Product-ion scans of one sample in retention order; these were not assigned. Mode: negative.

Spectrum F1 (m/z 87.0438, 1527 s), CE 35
51.5586:3
53.5448:4
55.7726:3
57.2551:3
87.0438:100

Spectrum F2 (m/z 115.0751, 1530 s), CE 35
51.9857:3
59.0126:5
68.9946:8
69.9744:4
71.0125:100
71.0490:11
100.0961:4
115.0752:56

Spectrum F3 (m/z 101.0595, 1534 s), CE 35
57.0332:79
59.0125:100
59.0235:23
59.0488:24

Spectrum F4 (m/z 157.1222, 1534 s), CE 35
70.9570:2
85.0646:2
90.9700:6
113.0594:8
157.1223:100

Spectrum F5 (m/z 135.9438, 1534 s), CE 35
109.9407:100
109.9666:2
135.9438:74

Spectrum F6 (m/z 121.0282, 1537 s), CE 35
93.0331:14
94.9916:12
121.0282:100

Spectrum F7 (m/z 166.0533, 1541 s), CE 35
79.9559:35
80.9639:3
166.0532:100

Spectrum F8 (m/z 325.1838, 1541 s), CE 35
183.0116:6
212.1065:3
325.1841:100

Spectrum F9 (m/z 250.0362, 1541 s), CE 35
67.9189:1
77.0046:1
79.9559:3
166.0533:100
224.0882:2

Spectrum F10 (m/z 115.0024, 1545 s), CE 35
59.0126:4
68.9946:9
71.0125:100
71.0492:13
115.0029:10

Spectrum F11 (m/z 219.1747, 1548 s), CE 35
219.0923:1
219.1141:1
219.1398:1
219.1748:100
219.2199:1
219.2691:1

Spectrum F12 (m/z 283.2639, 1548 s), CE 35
283.1359:1
283.2639:100

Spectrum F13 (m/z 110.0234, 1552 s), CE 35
59.9772:90
63.5859:95
65.3354:100
78.2950:99
89.9645:97
95.4874:98

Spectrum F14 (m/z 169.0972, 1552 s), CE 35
71.0125:9
96.0527:2
125.0961:6
166.8288:2
169.0971:100

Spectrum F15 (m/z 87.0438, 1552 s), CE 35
59.0926:4
62.9160:4
77.5262:4
77.5498:3
84.7219:4
87.0438:100

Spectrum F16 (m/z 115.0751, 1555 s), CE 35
59.0126:5
63.0785:4
68.9944:12
71.0125:100
71.0491:7
115.0753:48

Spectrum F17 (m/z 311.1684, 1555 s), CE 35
68.0813:1
130.0844:2
135.8308:1
183.0112:9
237.1235:3
265.0327:2
307.8877:2
311.1684:100

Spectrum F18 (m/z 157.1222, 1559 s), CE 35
90.9699:6
113.0592:10
154.9892:2
157.1223:100

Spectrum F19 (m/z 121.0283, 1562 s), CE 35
66.0440:4
79.9555:7
93.0333:23
94.9916:9
121.0281:100

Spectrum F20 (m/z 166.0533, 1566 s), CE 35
79.9559:35
80.9638:3
166.0532:100

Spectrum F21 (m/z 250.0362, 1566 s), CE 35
79.9559:2
81.0936:1
136.1663:2
166.0532:100
234.2420:1
236.1559:1

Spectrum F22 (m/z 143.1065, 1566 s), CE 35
78.9986:9
99.0438:18
143.1064:100

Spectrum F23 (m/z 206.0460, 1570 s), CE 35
79.9560:6
99.8657:1
101.9305:1
153.0639:1
165.9923:1
166.0532:100
181.1470:1
204.1738:1

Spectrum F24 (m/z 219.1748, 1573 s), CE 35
219.0963:1
219.1153:1
219.1400:1
219.1748:100
219.2121:1
219.2182:1
219.2604:1

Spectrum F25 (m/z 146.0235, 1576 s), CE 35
51.7855:68
52.7718:71
53.2731:71
53.3801:90
53.6614:73
54.4125:73
61.9868:89
65.0626:79
79.3358:96
91.2408:85
96.5990:86
97.9278:100

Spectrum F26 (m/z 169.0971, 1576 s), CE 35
71.0124:7
82.0282:3
125.0960:4
140.0699:2
142.0862:2
169.0971:100

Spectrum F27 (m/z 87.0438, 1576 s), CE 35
51.0476:3
54.9957:3
63.0533:4
87.0438:100

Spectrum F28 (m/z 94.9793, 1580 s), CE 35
76.9687:100
94.9793:86

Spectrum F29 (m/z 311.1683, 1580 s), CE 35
174.1571:2
183.0103:7
185.0390:2
237.1241:5
277.1277:2
311.1684:100

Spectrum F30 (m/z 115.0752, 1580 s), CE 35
68.9942:9
71.0125:100
71.0488:19
78.9531:5
115.0752:51

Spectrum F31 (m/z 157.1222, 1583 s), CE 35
90.9700:13
113.0596:12
152.1575:2
157.1223:100

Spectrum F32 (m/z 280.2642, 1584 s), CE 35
58.0285:100
73.9796:20
163.8806:25
280.2632:73

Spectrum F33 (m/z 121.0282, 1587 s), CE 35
79.9562:5
93.0330:22
94.9918:12
121.0281:100

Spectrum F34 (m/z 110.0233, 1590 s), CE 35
109.4041:100

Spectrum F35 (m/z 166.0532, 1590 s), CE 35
79.9559:34
80.9638:3
166.0532:100

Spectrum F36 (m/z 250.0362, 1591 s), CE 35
79.9560:3
165.9997:2
166.0532:100
206.0470:2

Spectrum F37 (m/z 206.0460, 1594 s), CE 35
51.9563:1
79.9559:6
107.9014:1
109.9664:1
134.1252:1
165.9982:2
166.0533:100

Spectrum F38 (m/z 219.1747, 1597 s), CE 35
219.0934:1
219.1164:1
219.1393:1
219.1748:100
219.2687:1

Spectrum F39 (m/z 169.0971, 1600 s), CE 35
51.0794:2
54.0272:1
71.0125:7
82.0284:3
121.0705:2
125.0958:3
169.0971:100

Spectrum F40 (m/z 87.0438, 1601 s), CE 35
52.9598:3
87.0438:100

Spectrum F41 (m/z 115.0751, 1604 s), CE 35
59.0126:4
68.9942:10
71.0124:100
71.0485:5
74.0104:3
115.0753:47

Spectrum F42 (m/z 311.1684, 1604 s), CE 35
85.9009:1
115.8991:2
183.0110:9
188.9382:1
219.1132:2
237.1241:3
286.2576:1
288.8534:2
311.1684:100

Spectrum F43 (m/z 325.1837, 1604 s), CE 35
70.9942:2
183.0113:8
195.8501:2
212.1080:4
279.1020:2
292.7472:2
325.1841:100

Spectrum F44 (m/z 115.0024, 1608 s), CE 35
59.0125:6
63.9433:5
68.9944:13
71.0125:100
71.0487:13
77.0690:5
115.0026:11

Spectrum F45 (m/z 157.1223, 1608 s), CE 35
65.0108:1
90.9699:10
113.0595:11
157.1222:100

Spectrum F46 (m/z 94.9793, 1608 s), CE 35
76.9686:100
76.9888:1
94.9792:97

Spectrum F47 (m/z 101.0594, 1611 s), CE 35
57.0332:77
59.0125:100
59.0237:29
59.0489:16

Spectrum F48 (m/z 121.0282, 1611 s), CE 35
93.0333:17
94.9920:9
121.0282:100

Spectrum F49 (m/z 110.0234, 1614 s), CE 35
63.8766:84
65.7040:78
83.4293:100
101.2163:82

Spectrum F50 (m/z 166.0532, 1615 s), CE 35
79.9559:35
80.9639:3
166.0531:100

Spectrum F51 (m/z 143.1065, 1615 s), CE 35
59.0127:4
69.0340:4
78.9987:9
99.0437:14
143.1064:100

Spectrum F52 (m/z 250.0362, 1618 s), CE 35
79.9561:3
127.9796:1
165.9990:1
166.0532:100
166.0737:2
166.1125:1

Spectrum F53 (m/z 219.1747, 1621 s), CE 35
219.0786:1
219.1145:1
219.1311:1
219.1748:100
219.2596:1

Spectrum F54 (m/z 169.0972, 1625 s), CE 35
71.0123:7
125.0957:4
140.0706:3
169.0972:100

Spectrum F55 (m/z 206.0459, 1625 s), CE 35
79.9558:6
115.8735:1
166.0532:100
200.8015:1

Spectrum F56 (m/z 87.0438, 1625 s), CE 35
66.9952:4
67.0526:4
83.9240:4
87.0438:100

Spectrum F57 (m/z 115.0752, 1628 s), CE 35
68.9945:7
71.0124:100
71.0488:11
73.0428:3
84.9615:4
115.0751:52

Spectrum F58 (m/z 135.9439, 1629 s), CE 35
89.0385:3
91.9722:4
109.9407:100
135.9437:76

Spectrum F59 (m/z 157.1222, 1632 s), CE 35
79.0667:2
80.0096:2
90.9700:13
104.9935:2
113.0596:9
113.0956:2
143.8801:2
157.1223:100

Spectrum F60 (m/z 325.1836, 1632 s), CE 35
138.1196:2
183.0112:8
212.1078:4
325.1841:100

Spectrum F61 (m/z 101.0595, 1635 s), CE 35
57.0333:74
59.0125:100
59.0239:16
59.0489:9
68.0042:7

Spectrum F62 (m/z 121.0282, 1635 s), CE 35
93.0332:23
94.9917:14
121.0282:100

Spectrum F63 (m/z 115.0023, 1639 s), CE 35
68.9943:10
71.0125:100
71.0489:11
86.0969:4
110.0790:4
115.0021:12

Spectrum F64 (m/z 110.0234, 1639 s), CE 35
72.7426:100
74.1356:88
87.9997:100

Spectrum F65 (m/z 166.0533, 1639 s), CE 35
79.9560:33
80.9638:3
166.0532:100

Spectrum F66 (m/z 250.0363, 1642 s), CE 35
79.9560:3
166.0532:100
166.1152:1
198.9350:1
206.0457:1

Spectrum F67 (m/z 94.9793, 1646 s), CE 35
76.9686:99
94.9792:100

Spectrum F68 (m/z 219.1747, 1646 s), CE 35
219.0902:1
219.1172:1
219.1404:1
219.1748:100
219.2199:1
219.2695:1

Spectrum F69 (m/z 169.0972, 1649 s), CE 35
71.0125:6
74.9986:2
125.0955:5
161.9396:3
169.0971:100

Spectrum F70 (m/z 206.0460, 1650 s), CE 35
79.9557:6
122.0943:1
166.0326:2
166.0532:100
166.1111:1

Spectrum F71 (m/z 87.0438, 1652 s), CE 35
54.1753:3
59.3365:4
81.4454:3
87.0438:100

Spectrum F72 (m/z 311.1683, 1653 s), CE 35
183.0115:7
217.8870:2
219.1155:2
237.1238:4
311.1684:100

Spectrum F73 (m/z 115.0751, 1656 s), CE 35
59.0128:3
68.9944:8
71.0125:100
71.0488:8
115.0752:39

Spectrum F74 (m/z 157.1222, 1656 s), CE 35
53.9772:1
70.9415:2
90.9700:13
113.0596:9
157.1223:100

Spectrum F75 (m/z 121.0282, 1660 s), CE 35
53.9268:3
58.0179:3
79.9560:6
93.0332:15
94.9916:8
121.0282:100

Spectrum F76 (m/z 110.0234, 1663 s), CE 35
50.0644:73
50.1364:74
51.4075:69
91.2445:100
96.8776:99

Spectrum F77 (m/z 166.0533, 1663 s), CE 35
79.9559:34
80.9638:3
166.0532:100

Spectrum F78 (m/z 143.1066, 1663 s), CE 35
59.0653:4
71.0124:4
71.9618:5
76.9899:4
78.9986:8
99.0438:18
111.9855:5
143.1064:100

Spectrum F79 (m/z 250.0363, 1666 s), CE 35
79.9561:3
166.0532:100
166.1096:2

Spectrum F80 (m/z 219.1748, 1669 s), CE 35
219.0921:1
219.1155:1
219.1395:1
219.1748:100
219.2200:1
219.2468:1
219.2688:1

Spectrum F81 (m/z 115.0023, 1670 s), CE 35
62.9519:4
68.9944:15
70.0491:5
71.0125:100
71.0489:11
115.0024:9

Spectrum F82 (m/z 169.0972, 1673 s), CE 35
57.9300:2
71.0123:6
81.0437:2
83.0469:2
117.8869:2
124.1270:2
125.0957:3
128.8847:2
169.0971:100

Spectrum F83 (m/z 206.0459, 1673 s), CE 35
79.9559:7
162.0536:1
165.9934:1
166.0532:100

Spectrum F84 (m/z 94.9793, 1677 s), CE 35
76.9686:100
94.9792:96

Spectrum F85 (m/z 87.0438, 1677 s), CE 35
85.0808:4
87.0438:100

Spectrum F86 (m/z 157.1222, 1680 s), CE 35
50.0029:1
55.0551:2
74.9925:1
90.9701:16
92.0968:2
113.0595:8
157.1223:100

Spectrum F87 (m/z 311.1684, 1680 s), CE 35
123.0037:2
183.0112:5
188.9371:2
204.9130:2
237.1228:4
311.1685:100

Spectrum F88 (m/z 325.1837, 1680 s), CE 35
68.8978:2
74.8926:2
138.0425:2
139.0839:2
183.0109:7
212.1089:3
213.1271:2
226.9669:2
325.1842:100

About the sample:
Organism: Mus musculus
Instrument: Thermo Q Exactive Orbitrap
Material: fetal heart
Health: diabetic pregnancy (hyperglycemic)
Genotype: Akita diabetic dam
Treatment: 13C-glucose infusion of dam for 3 hours
Time: embryonic day 12
Project: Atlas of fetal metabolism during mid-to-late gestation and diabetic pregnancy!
